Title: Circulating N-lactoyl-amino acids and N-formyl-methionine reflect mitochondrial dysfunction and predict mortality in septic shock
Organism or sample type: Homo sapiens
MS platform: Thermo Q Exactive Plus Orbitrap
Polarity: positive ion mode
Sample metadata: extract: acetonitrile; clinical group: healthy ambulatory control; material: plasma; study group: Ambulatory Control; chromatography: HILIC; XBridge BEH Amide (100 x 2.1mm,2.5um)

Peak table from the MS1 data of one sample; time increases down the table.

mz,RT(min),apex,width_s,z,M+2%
130.123,8.59,3.7e4,15,-,-
176.142,8.59,3.6e4,11,-,-
175.113,8.61,1.4e5,17,-,-
146.980,8.61,1.1e5,269,-,-
160.902,8.65,3.9e4,61,-,-
169.058,8.65,3.6e4,56,-,-
128.954,8.72,7.4e5,25,-,-
110.071,8.72,3.4e5,151,-,-
186.912,8.74,5.5e4,231,-,-
298.188,8.80,1.6e5,14,1,-
147.077,9.04,9.9e5,95,-,-
367.991,9.04,9.0e5,68,-,-
189.087,9.04,1.3e5,68,-,-
302.020,9.04,1.3e5,58,-,-
159.149,9.04,8.2e4,28,-,-
712.993,9.04,8.1e4,45,-,-
348.014,9.04,6.0e4,58,-,-
365.996,9.04,5.9e4,59,-,-
691.011,9.04,3.8e4,37,-,-
134.045,9.04,3.6e4,127,-,-
390.976,9.06,5.2e4,70,-,-
257.074,9.06,4.7e4,161,-,-
756.958,9.12,4.6e4,52,1,-
187.072,9.12,4.0e4,65,-,-
383.965,9.14,1.4e5,63,1,-
148.061,9.14,1.3e5,103,-,-
324.002,9.14,9.0e4,64,-,-
708.038,9.14,5.0e4,42,-,-
75.055,9.16,5.6e5,222,-,-
315.099,9.16,7.9e4,60,-,-
315.095,9.16,5.8e4,36,-,-
235.093,9.18,6.6e5,62,1,-
128.954,9.18,6.1e5,28,-,-
177.087,9.18,4.0e5,116,1,-
347.012,9.18,3.4e5,59,-,-
214.032,9.18,1.3e5,103,-,-
124.039,9.18,4.7e4,157,-,-
104.071,9.20,4.4e5,498,-,-
389.973,9.20,4.2e5,72,-,-
344.014,9.20,2.0e5,59,1,-
443.986,9.20,1.3e5,61,1,-
368.994,9.20,1.1e5,60,-,-
734.975,9.20,7.1e4,42,-,-
471.977,9.20,6.8e4,69,-,-
445.969,9.20,5.1e4,82,-,-
87.046,9.20,4.3e4,18,-,-
198.037,9.20,4.3e4,94,-,-
467.951,9.20,3.9e4,78,-,-
331.054,9.23,2.9e5,54,1,8
465.969,9.23,1.7e5,68,-,-
89.035,9.23,1.3e5,419,-,-
405.947,9.23,1.2e5,67,-,-
487.951,9.23,1.2e5,74,-,-
363.036,9.23,8.8e4,51,-,-
509.933,9.23,5.5e4,82,-,-
423.987,9.23,3.5e4,51,-,-
565.927,9.46,3.9e4,95,-,-
87.046,9.55,3.7e4,13,-,-
87.046,9.96,4.0e4,40,-,-
154.061,9.98,4.0e4,81,-,-
128.954,10.00,7.5e5,38,-,-
370.999,10.04,4.1e4,193,-,-
288.088,10.04,3.5e4,134,-,-
164.930,10.07,2.9e5,249,-,-
114.066,10.15,2.2e5,14,-,-
144.928,10.22,2.6e5,225,-,-
142.939,10.22,3.5e4,249,-,-
147.113,10.37,8.3e5,51,-,-
234.918,10.37,4.0e4,109,-,-
168.946,10.41,5.6e4,232,-,-
361.020,10.41,5.1e4,172,-,-
104.992,10.44,1.2e5,258,-,-
128.954,10.46,8.0e5,55,-,-
114.066,10.46,2.1e5,30,-,-
339.038,10.46,1.0e5,186,1,-
87.046,10.68,3.5e4,29,-,-
114.092,10.70,4.3e5,56,-,-
236.899,10.96,5.3e4,188,-,-
242.908,11.00,7.1e4,186,-,-
128.954,11.11,6.9e5,87,-,-
220.926,11.11,2.8e5,226,-,-
158.922,11.11,8.0e4,254,-,-
147.113,11.22,4.8e5,87,-,-
114.092,11.22,4.3e5,18,-,-
114.066,11.22,2.1e5,33,-,-
340.884,11.22,4.5e4,174,-,-
154.061,11.22,4.2e4,240,-,-
142.948,11.33,6.3e5,185,-,-
262.907,11.37,9.1e4,174,-,-
298.903,11.40,4.9e4,257,-,-
142.948,11.50,5.9e5,10,-,-
116.071,11.50,5.0e5,149,-,-
87.046,11.50,3.6e4,5,-,-
142.948,11.70,5.8e5,18,-,-
175.119,11.72,6.7e5,16,-,-
300.892,11.72,7.1e4,177,-,-
87.046,11.72,3.5e4,14,-,-
114.066,11.85,1.8e5,16,-,-
175.119,11.92,5.7e5,12,-,-
122.081,11.98,1.0e6,17,-,-
142.948,11.98,5.3e5,18,-,-
87.046,12.09,3.4e4,11,-,-
175.119,12.12,5.1e5,63,-,-
114.066,12.14,1.7e5,24,-,-
142.948,12.23,4.8e5,69,-,-
122.081,12.25,9.6e5,18,-,-
156.077,12.44,3.8e5,13,-,-
156.077,12.73,3.5e5,41,-,-
114.066,12.73,1.7e5,25,-,-
192.050,12.73,4.0e4,155,-,-
122.081,12.91,9.7e5,28,-,-
144.066,13.26,7.1e4,378,-,-
137.133,13.26,4.4e4,92,-,-
135.081,13.28,2.1e5,161,-,-
119.086,13.28,1.9e5,163,-,-
106.069,13.28,6.9e4,162,-,-
180.087,13.30,8.7e4,209,-,-
203.053,13.30,6.3e4,95,-,-
214.090,13.33,2.8e5,114,1,-
114.066,13.33,1.7e5,49,-,-
347.017,13.33,1.2e5,151,-,-
288.196,13.33,5.2e4,121,-,-
215.016,13.44,3.0e5,184,-,-
198.944,13.44,1.8e5,116,-,-
124.039,13.44,6.8e4,242,-,-
210.061,13.46,6.1e4,91,-,-
100.039,13.50,7.5e4,417,-,-
85.029,13.50,3.7e4,123,-,-
230.990,13.55,3.7e4,49,-,-
176.962,13.59,1.7e5,127,-,-
88.039,13.74,4.7e4,112,-,-
188.092,13.77,4.7e4,401,-,-
84.045,13.81,3.7e5,179,-,-
88.058,13.81,1.1e5,111,-,-
290.906,13.81,7.7e4,82,-,-
276.921,13.81,5.5e4,207,-,-
262.077,13.81,4.3e4,77,-,-
122.060,13.83,4.7e4,117,-,-
224.965,13.92,1.2e5,71,-,-
209.990,13.92,1.1e5,73,-,-
168.998,13.92,8.3e4,62,-,-
100.051,13.92,5.2e4,162,-,-
103.050,13.92,4.6e4,222,-,-
209.073,13.92,4.5e4,107,-,-
220.991,13.92,3.9e4,55,-,-
274.932,13.94,1.3e5,73,-,-
118.050,13.94,5.5e4,133,-,-
108.045,13.99,5.8e4,151,-,-
132.075,13.99,5.1e4,152,-,-
279.030,13.99,3.8e4,113,-,-
161.024,14.07,3.9e5,65,-,-
240.000,14.07,1.2e5,75,1,-
126.055,14.07,1.1e5,195,-,-
113.060,14.07,4.1e4,111,-,-
235.061,14.07,3.6e4,118,-,-
208.991,14.10,1.1e6,77,1,7
254.975,14.10,3.6e5,68,-,-
318.939,14.10,2.0e5,34,1,9
313.983,14.10,1.6e5,34,1,-
199.009,14.10,1.4e5,63,-,-
317.172,14.10,8.7e4,8,-,-
96.995,14.10,6.2e4,63,-,-
501.199,14.10,6.1e4,114,-,-
316.979,14.10,5.7e4,92,-,-
317.943,14.10,4.7e4,36,-,-
286.968,14.10,4.6e4,91,-,-
81.070,14.10,4.4e4,119,-,-
165.055,14.10,4.2e4,8,-,-
256.973,14.10,4.2e4,78,-,-
312.987,14.10,4.2e4,26,-,-
528.199,14.10,3.9e4,61,-,-
295.191,14.12,1.3e5,7,-,-
174.973,14.12,8.6e4,62,-,-
340.248,14.12,5.1e4,7,-,-
333.146,14.12,4.8e4,8,-,-
191.074,14.16,2.7e5,43,-,-
167.037,14.16,7.3e4,33,-,-
99.044,14.16,3.7e4,120,-,-
219.069,14.16,3.5e4,17,-,-
229.051,14.18,5.6e5,14,1,3
194.118,14.18,4.4e5,12,1,-
231.066,14.18,4.1e5,25,1,-
189.058,14.18,3.0e5,24,1,-
114.066,14.18,1.9e5,32,-,-
165.022,14.18,1.3e5,26,-,-
134.118,14.18,1.1e5,21,-,-
259.061,14.18,1.1e5,59,-,-
382.200,14.18,8.8e4,83,1,-
338.163,14.18,8.2e4,27,-,-
245.024,14.18,7.6e4,24,-,-
247.040,14.18,6.9e4,34,-,-
120.011,14.18,6.7e4,110,-,-
409.200,14.18,6.7e4,30,-,-
197.989,14.18,6.2e4,40,-,-
127.075,14.18,4.4e4,115,-,-
311.163,14.18,4.4e4,64,-,-
136.076,14.18,4.3e4,196,-,-
222.113,14.18,4.0e4,17,-,-
368.002,14.18,3.8e4,137,-,-
139.050,14.18,3.7e4,188,-,-
155.974,14.20,1.3e5,7,-,-
157.975,14.20,1.1e5,79,-,-
346.020,14.20,1.0e5,132,-,-
200.997,14.20,8.8e4,18,-,-
175.985,14.20,8.0e4,84,-,-
299.258,14.20,7.8e4,4,-,-
173.985,14.20,4.8e4,8,-,-
101.060,14.20,4.2e4,129,-,-
159.970,14.20,4.1e4,66,-,-
199.001,14.23,2.0e5,16,-,-
172.133,14.23,1.6e5,9,-,-
185.081,14.23,9.2e4,14,-,-
197.001,14.23,9.0e4,8,-,-
217.107,14.23,8.9e4,17,-,-
202.108,14.23,5.3e4,26,-,-
192.088,14.23,5.2e4,20,-,-
140.002,14.23,4.7e4,9,-,-
110.060,14.23,3.8e4,211,-,-
161.081,14.23,3.7e4,80,-,-
122.071,14.25,2.1e5,16,-,-
126.066,14.25,8.8e4,34,-,-
108.056,14.25,7.4e4,17,-,-
223.064,14.25,6.1e4,12,-,-
109.101,14.25,6.0e4,16,-,-
186.149,14.25,5.5e4,9,-,-
155.107,14.25,5.5e4,9,-,-
159.067,14.25,3.6e4,16,-,-
339.264,14.27,2.4e5,8,1,-
316.189,14.27,1.5e5,8,-,-
327.008,14.27,1.3e5,7,-,-
200.165,14.27,9.2e4,7,-,-
220.133,14.27,6.4e4,7,-,-
332.162,14.27,4.2e4,7,-,-
120.056,14.29,2.4e5,16,1,-
329.005,14.29,1.4e5,7,-,-
214.180,14.29,1.3e5,7,-,-
399.251,14.29,8.5e4,7,-,-
137.071,14.29,8.0e4,18,-,-
294.207,14.29,7.2e4,5,-,-
149.082,14.29,6.8e4,16,-,-
173.082,14.29,6.0e4,12,-,-
199.169,14.29,5.2e4,12,-,-
163.076,14.29,5.2e4,8,-,-
95.086,14.29,4.6e4,22,-,-
331.002,14.29,4.6e4,7,-,-
98.984,14.29,4.0e4,8,-,-
177.055,14.29,3.8e4,8,-,-
239.128,14.29,3.6e4,7,-,-
228.196,14.31,3.4e5,7,1,-
415.212,14.31,1.4e5,8,1,-
432.238,14.31,1.1e5,7,1,-
174.078,14.31,1.0e5,13,-,-
143.118,14.31,6.9e4,13,-,-
158.154,14.31,6.5e4,8,-,-
473.265,14.31,5.5e4,7,-,-
135.067,14.31,4.9e4,20,-,-
460.270,14.31,4.7e4,7,-,-
136.087,14.31,4.4e4,17,-,-
148.087,14.31,4.2e4,20,-,-
227.176,14.31,4.2e4,13,-,-
163.098,14.31,3.6e4,14,-,-
146.071,14.31,3.4e4,13,-,-
313.144,14.34,5.6e5,9,1,-
149.024,14.34,4.8e5,10,1,-
279.159,14.34,2.5e5,9,1,-
91.054,14.34,2.1e5,10,-,-
205.086,14.34,1.4e5,9,-,-
262.238,14.34,1.4e5,8,-,-
134.071,14.34,1.3e5,16,-,-
288.253,14.34,1.1e5,9,-,-
258.243,14.34,8.1e4,8,-,-
358.201,14.34,6.4e4,8,-,-
179.118,14.34,5.4e4,10,-,-
255.232,14.34,3.9e4,9,-,-
111.067,14.34,3.4e4,25,-,-
269.248,14.34,3.4e4,7,-,-
290.269,14.36,8.5e5,8,1,-
318.300,14.36,8.0e4,8,-,-
353.266,14.36,6.0e4,8,-,-
286.274,14.36,3.5e4,5,-,-
256.264,14.38,1.5e5,8,-,-
282.279,14.38,1.3e5,8,-,-
261.077,14.38,9.7e4,76,-,-
297.022,14.38,7.0e4,71,-,-
217.083,14.38,4.3e4,14,-,-
110.071,14.40,2.8e5,23,-,-
128.107,14.40,1.0e5,91,-,-
288.004,14.40,5.9e4,47,-,-
353.027,14.40,4.7e4,32,-,-
381.298,14.40,4.6e4,8,-,-
125.107,14.42,1.5e5,8,-,-
230.248,14.44,5.0e4,6,-,-
258.279,14.47,9.5e4,9,-,-
172.170,14.47,6.7e4,6,-,-
122.097,14.49,6.9e5,8,1,-
142.123,14.49,1.1e5,19,-,-
156.139,14.49,4.6e4,21,-,-
281.049,14.51,3.2e5,55,-,-
263.056,14.51,1.8e5,110,-,-
430.162,14.51,1.4e5,94,-,-
263.038,14.51,1.2e5,55,-,-
375.099,14.51,5.8e4,70,-,-
278.903,14.51,5.5e4,142,-,-
302.940,14.51,4.0e4,57,-,-
218.937,14.51,4.0e4,206,-,-
274.274,14.53,1.8e5,5,1,-
242.973,14.53,4.8e4,51,-,-
277.072,14.53,4.2e4,51,-,-
361.020,14.53,4.2e4,42,-,-
246.243,14.55,2.7e5,5,1,-
218.212,14.59,5.9e4,6,-,-
139.123,14.62,1.1e5,8,-,-
216.099,14.64,5.1e4,12,-,-
291.087,14.64,3.4e4,48,-,-
118.086,14.66,8.6e5,9,-,-
359.125,14.66,3.0e5,69,1,-
289.072,14.66,1.3e5,70,1,-
315.068,14.66,1.1e5,35,1,20
330.098,14.66,8.0e4,85,-,-
303.087,14.66,4.2e4,62,-,-
315.080,14.68,4.3e5,30,-,-
317.056,14.68,3.1e5,48,1,-
304.300,14.68,2.1e5,8,1,-
224.095,14.68,1.3e5,59,-,-
293.098,14.68,1.2e5,31,-,-
346.311,14.68,1.2e5,5,1,-
396.916,14.68,1.1e5,47,1,-
339.038,14.68,1.1e5,47,1,-
235.093,14.68,1.0e5,35,-,-
391.961,14.68,9.3e4,47,-,-
223.045,14.68,7.8e4,56,-,-
219.175,14.68,5.7e4,5,-,-
214.032,14.68,5.6e4,35,-,-
337.049,14.68,5.1e4,31,-,-
332.331,14.68,5.1e4,13,-,-
348.326,14.70,1.3e5,8,1,-
230.248,14.72,4.0e5,6,1,-
242.284,14.72,4.3e4,6,-,-
270.279,14.75,4.9e4,8,-,-
114.092,14.77,4.9e5,211,-,-
457.161,14.77,5.3e4,72,-,-
287.092,14.77,3.9e4,60,-,-
202.217,14.79,1.5e5,6,-,-
272.295,14.79,4.2e4,6,-,-
174.185,14.81,4.6e4,10,-,-
205.170,14.81,3.7e4,14,-,-
191.154,14.92,1.6e5,17,1,-
165.139,14.94,9.4e4,12,-,-
130.159,14.98,4.7e5,9,-,-
177.139,15.01,2.4e5,9,1,-
137.107,15.03,3.2e5,12,1,-
120.081,15.03,2.3e5,13,1,-
185.165,15.03,4.6e4,8,-,-
136.112,15.11,4.4e4,8,-,-
